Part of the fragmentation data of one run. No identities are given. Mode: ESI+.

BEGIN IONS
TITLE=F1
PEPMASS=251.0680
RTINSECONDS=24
251.071 100
206.022 27
229.082 19
223.008 17
234.943 17
212.057 16
145.052 14
216.933 13
229.048 13
193.996 12
END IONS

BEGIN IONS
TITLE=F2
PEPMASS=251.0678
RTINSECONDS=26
251.070 100
230.020 8
212.948 7
215.024 7
231.024 7
145.044 6
219.017 6
204.056 6
153.004 5
210.073 5
END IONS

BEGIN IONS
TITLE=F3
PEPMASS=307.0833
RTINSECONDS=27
127.038 100
307.087 26
231.044 23
276.070 15
275.049 15
84.044 14
130.040 14
221.025 13
179.054 11
128.043 11
END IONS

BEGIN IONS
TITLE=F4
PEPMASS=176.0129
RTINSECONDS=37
147.040 100
158.001 96
161.041 94
158.970 83
176.011 83
172.968 63
97.993 44
139.950 44
106.989 38
156.961 38
END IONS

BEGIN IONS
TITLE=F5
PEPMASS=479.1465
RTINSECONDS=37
251.068 100
269.075 25
252.069 14
253.073 6
248.975 5
429.056 5
467.132 5
429.167 4
445.858 4
118.974 4
END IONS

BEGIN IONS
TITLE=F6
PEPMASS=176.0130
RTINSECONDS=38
158.001 100
135.951 49
126.047 40
172.968 31
150.010 28
156.971 28
106.993 26
129.090 26
102.016 25
102.972 25
END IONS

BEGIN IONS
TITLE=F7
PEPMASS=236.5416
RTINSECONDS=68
105.033 100
158.992 27
218.066 24
234.955 20
231.935 18
197.046 18
177.005 16
216.005 15
225.039 15
234.992 15
END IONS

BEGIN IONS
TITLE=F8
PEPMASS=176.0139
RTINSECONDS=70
150.013 100
158.010 88
132.005 63
148.015 63
176.011 63
174.098 60
78.998 58
148.979 58
101.021 53
140.955 49
END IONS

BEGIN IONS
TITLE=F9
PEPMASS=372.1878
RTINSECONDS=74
327.163 100
163.060 80
295.100 79
133.048 74
145.050 48
259.077 48
279.077 45
97.027 43
115.036 40
296.103 32
END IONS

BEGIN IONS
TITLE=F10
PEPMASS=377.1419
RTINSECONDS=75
377.139 100
151.040 10
279.073 7
375.135 5
229.087 4
147.043 3
280.073 3
332.228 3
311.289 3
188.983 3
END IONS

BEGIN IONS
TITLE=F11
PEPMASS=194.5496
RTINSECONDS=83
171.023 100
192.048 68
170.041 24
177.004 18
162.013 17
180.029 17
183.042 14
191.025 11
140.986 10
119.016 9
END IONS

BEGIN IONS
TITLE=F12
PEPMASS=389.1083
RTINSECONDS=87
177.054 100
145.030 20
178.060 17
249.077 16
387.158 15
207.064 13
165.058 11
145.049 10
189.038 9
233.039 7
END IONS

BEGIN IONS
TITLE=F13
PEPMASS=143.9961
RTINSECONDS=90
117.035 100
117.018 27
89.038 19
126.054 13
119.944 11
119.059 10
125.982 9
109.068 9
122.019 8
84.957 8
END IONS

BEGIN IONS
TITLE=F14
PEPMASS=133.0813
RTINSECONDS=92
133.081 100
91.054 13
112.080 12
117.034 11
115.085 10
121.081 10
113.950 7
98.058 7
92.900 7
103.070 7
END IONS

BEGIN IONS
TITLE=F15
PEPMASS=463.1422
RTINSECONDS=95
463.144 100
419.147 23
145.048 18
403.082 14
111.086 11
410.001 10
127.087 10
323.070 9
401.077 9
178.053 9
END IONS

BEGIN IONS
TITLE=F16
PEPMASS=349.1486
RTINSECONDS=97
349.144 100
127.040 95
145.050 51
85.027 37
103.038 36
81.033 21
177.062 21
109.029 21
275.051 18
180.211 17
END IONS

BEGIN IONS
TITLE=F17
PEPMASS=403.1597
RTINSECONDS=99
403.156 100
177.054 43
133.056 9
382.996 7
401.162 6
145.029 5
145.058 5
216.979 5
264.059 5
279.061 5
END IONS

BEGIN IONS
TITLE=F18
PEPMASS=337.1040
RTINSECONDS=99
337.103 100
253.039 12
312.937 12
129.102 10
318.121 10
85.029 10
205.992 10
294.918 9
335.028 9
335.175 9
END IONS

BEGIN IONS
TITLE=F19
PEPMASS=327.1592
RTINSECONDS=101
327.163 100
297.117 20
271.096 19
211.073 18
241.052 16
220.139 12
129.067 10
285.107 10
95.120 9
77.004 8
END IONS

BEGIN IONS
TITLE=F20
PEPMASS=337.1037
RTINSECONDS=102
337.105 100
294.918 10
312.925 8
275.065 8
288.897 8
159.090 7
276.991 6
308.902 5
163.148 5
314.088 5
END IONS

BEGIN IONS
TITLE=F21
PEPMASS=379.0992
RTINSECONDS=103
379.099 100
283.085 11
199.997 9
377.139 9
251.073 9
349.431 9
361.801 8
354.042 8
129.860 8
361.052 8
END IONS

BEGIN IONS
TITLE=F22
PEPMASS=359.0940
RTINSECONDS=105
336.077 100
153.016 70
327.071 63
271.060 28
318.072 27
85.026 27
152.992 27
345.023 21
289.077 18
259.014 18
END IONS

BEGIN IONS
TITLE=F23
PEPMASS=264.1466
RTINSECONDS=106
115.086 100
177.057 76
243.057 66
264.145 66
222.063 58
98.060 40
244.950 39
237.093 38
163.057 37
206.077 37
END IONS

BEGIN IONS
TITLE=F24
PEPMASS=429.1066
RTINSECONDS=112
315.110 100
297.102 44
271.125 34
253.111 18
279.092 17
307.055 15
147.040 13
401.100 13
272.126 13
171.036 12
END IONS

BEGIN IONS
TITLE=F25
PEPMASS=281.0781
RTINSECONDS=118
281.079 100
229.084 37
160.111 18
220.131 17
240.051 17
120.040 15
208.074 13
187.030 13
250.072 12
264.057 12
END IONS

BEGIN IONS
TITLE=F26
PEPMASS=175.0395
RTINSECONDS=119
175.040 100
117.026 48
125.000 37
123.037 32
160.971 30
105.067 29
155.028 29
163.015 27
120.082 25
163.987 21
END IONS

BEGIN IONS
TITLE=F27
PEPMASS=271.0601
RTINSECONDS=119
120.080 100
271.061 45
206.081 34
202.087 23
166.088 18
238.072 17
256.130 16
222.041 16
172.076 15
252.084 15
END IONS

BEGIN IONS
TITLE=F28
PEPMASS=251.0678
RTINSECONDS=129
251.069 100
93.070 17
172.974 17
234.954 16
200.953 15
159.088 15
219.041 14
135.114 14
180.080 13
120.080 12
END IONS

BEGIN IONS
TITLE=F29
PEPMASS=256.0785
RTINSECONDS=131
243.071 100
229.050 88
244.996 44
219.017 43
207.135 38
189.126 36
252.948 32
145.103 31
177.006 28
143.003 27
END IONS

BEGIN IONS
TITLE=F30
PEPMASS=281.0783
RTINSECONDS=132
177.055 100
281.080 24
145.024 16
205.027 14
192.124 13
248.130 12
250.145 12
231.024 10
259.046 10
195.960 10
END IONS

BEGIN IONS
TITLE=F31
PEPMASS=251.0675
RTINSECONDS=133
251.068 100
230.077 17
238.919 9
161.102 9
152.936 9
161.047 9
226.954 9
236.131 8
115.035 8
178.063 8
END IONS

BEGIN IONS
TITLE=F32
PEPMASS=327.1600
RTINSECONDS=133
327.162 100
297.108 29
207.066 27
239.071 25
271.093 12
185.061 11
212.081 10
285.114 9
145.051 8
296.091 8
END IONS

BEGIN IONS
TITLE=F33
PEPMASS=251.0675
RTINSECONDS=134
251.067 100
234.945 19
238.075 17
216.954 12
185.039 11
235.140 11
243.103 11
166.074 10
217.090 10
129.102 9
END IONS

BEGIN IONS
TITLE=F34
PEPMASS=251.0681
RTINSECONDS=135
251.070 100
242.068 26
112.994 25
234.954 24
170.994 14
201.015 14
243.087 14
158.995 13
195.081 12
216.940 12
END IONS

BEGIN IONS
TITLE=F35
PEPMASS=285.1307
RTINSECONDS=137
285.130 100
264.077 14
191.023 13
269.921 10
231.049 9
197.094 8
185.088 7
226.054 7
93.072 7
159.091 7
END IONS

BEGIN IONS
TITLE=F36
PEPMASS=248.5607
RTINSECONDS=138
151.038 100
237.052 19
246.058 18
203.025 16
143.000 14
152.040 13
161.011 9
221.035 9
159.000 7
177.005 7
END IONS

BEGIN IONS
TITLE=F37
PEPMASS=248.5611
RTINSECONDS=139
151.041 100
203.020 30
246.055 28
237.050 21
161.014 16
221.034 14
238.054 12
204.089 12
224.020 8
124.981 7
END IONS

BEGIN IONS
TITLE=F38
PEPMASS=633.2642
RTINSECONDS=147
633.264 100
177.054 90
207.066 74
145.029 26
175.036 22
265.154 16
146.038 10
208.071 10
353.066 9
266.155 8
END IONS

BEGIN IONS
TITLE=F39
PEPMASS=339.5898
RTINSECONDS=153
328.081 100
319.077 64
273.076 62
153.016 33
237.031 27
177.054 21
161.013 21
185.008 19
154.022 16
171.968 13
END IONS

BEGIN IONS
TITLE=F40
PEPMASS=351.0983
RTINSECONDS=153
273.076 100
328.081 88
319.075 36
153.018 34
274.078 17
310.071 15
203.022 13
219.016 12
237.028 12
147.043 12
END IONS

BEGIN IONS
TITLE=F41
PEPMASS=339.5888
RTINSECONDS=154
328.081 100
319.073 41
273.076 31
274.079 28
153.018 27
137.060 26
147.042 24
177.060 23
177.011 16
154.021 14
END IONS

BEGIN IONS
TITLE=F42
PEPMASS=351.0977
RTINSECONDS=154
328.080 100
273.077 60
319.075 42
153.018 21
219.016 11
147.044 11
274.078 10
237.027 9
310.071 8
329.083 7
END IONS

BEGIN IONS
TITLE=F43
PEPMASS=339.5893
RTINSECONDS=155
273.075 100
328.086 52
326.064 41
177.054 37
207.080 22
315.068 22
177.007 18
237.031 17
319.077 17
153.017 16
END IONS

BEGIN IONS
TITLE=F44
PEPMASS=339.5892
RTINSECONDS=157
326.066 100
177.053 25
177.009 24
97.030 23
327.070 23
287.051 21
231.977 19
219.015 19
198.975 17
131.019 16
END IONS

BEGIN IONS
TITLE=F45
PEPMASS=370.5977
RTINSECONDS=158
326.073 100
175.040 43
207.068 34
327.161 34
177.052 27
326.113 17
135.045 13
263.051 13
127.035 12
201.007 12
END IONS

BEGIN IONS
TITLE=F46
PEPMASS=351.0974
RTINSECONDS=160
328.081 100
310.071 98
273.076 64
347.044 49
153.018 38
85.028 35
246.048 29
329.034 25
319.076 24
129.054 17
END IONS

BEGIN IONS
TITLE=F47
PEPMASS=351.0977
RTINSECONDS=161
328.080 100
310.070 98
273.075 76
347.046 75
153.017 72
319.077 56
85.028 39
329.035 25
219.018 24
246.045 21
END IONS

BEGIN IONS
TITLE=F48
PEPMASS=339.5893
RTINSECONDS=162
310.069 100
153.017 67
273.073 56
328.080 52
329.032 40
319.079 40
246.052 31
225.008 30
264.004 30
243.043 25
END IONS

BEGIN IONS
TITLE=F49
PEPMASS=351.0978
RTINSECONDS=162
310.071 100
319.076 66
328.083 62
347.045 55
273.075 41
85.028 27
153.018 26
329.034 18
129.054 16
246.048 14
END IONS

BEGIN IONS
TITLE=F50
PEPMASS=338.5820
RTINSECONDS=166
177.055 100
116.986 72
327.019 52
327.068 42
171.983 38
272.062 37
147.043 33
193.041 33
282.094 32
189.044 31
END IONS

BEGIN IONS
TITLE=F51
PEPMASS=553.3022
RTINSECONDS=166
553.307 100
468.211 48
207.062 44
188.145 38
271.061 33
536.270 22
355.111 21
409.063 21
525.309 16
259.149 16
END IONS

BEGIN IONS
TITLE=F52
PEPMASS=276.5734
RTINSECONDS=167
207.065 100
256.059 65
203.022 46
222.047 40
175.039 33
265.065 30
147.043 25
221.034 24
143.002 17
185.013 17
END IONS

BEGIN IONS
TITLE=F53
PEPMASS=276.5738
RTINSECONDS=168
207.066 100
222.047 44
234.954 42
175.037 41
265.067 34
203.020 33
256.056 27
221.032 19
263.039 18
124.991 12
END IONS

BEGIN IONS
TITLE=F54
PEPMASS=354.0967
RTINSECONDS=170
167.069 100
354.093 32
263.010 29
137.056 25
337.104 22
302.071 17
158.996 16
161.062 16
235.030 15
303.029 15
END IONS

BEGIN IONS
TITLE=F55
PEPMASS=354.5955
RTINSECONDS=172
343.081 100
325.080 79
334.074 53
303.088 49
261.058 41
337.102 34
153.016 34
158.976 24
219.021 24
277.087 24
END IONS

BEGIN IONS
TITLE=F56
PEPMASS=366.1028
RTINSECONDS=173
343.087 100
334.084 50
303.085 36
325.075 20
153.017 16
177.052 15
261.054 12
359.043 11
85.027 11
335.084 9
END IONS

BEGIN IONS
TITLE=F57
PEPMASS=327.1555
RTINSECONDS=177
327.157 100
271.101 27
297.109 17
181.055 17
285.111 14
239.071 13
297.060 11
240.075 8
269.078 7
149.060 7
END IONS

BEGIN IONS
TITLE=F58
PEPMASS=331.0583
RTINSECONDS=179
317.065 100
331.055 65
309.062 54
318.068 31
149.058 20
285.040 12
217.049 12
317.025 12
237.023 11
302.044 10
END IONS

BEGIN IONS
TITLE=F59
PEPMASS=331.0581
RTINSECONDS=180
317.066 100
309.068 32
317.028 24
331.061 24
149.060 20
189.013 19
302.045 17
309.264 16
173.139 15
139.007 14
END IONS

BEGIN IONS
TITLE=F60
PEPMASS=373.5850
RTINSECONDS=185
273.075 100
153.018 48
365.074 15
274.078 13
147.044 8
237.028 7
319.078 7
203.022 7
219.014 6
273.033 6
END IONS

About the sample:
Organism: Citrus sinensis
Acquired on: maXis 4G
Preparation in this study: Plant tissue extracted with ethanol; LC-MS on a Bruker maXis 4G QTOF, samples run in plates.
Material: Budwood
Hlb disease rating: 2.5
Strain: Ruby Red
Genotype: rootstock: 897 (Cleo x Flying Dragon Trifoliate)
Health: Unclassified
Project: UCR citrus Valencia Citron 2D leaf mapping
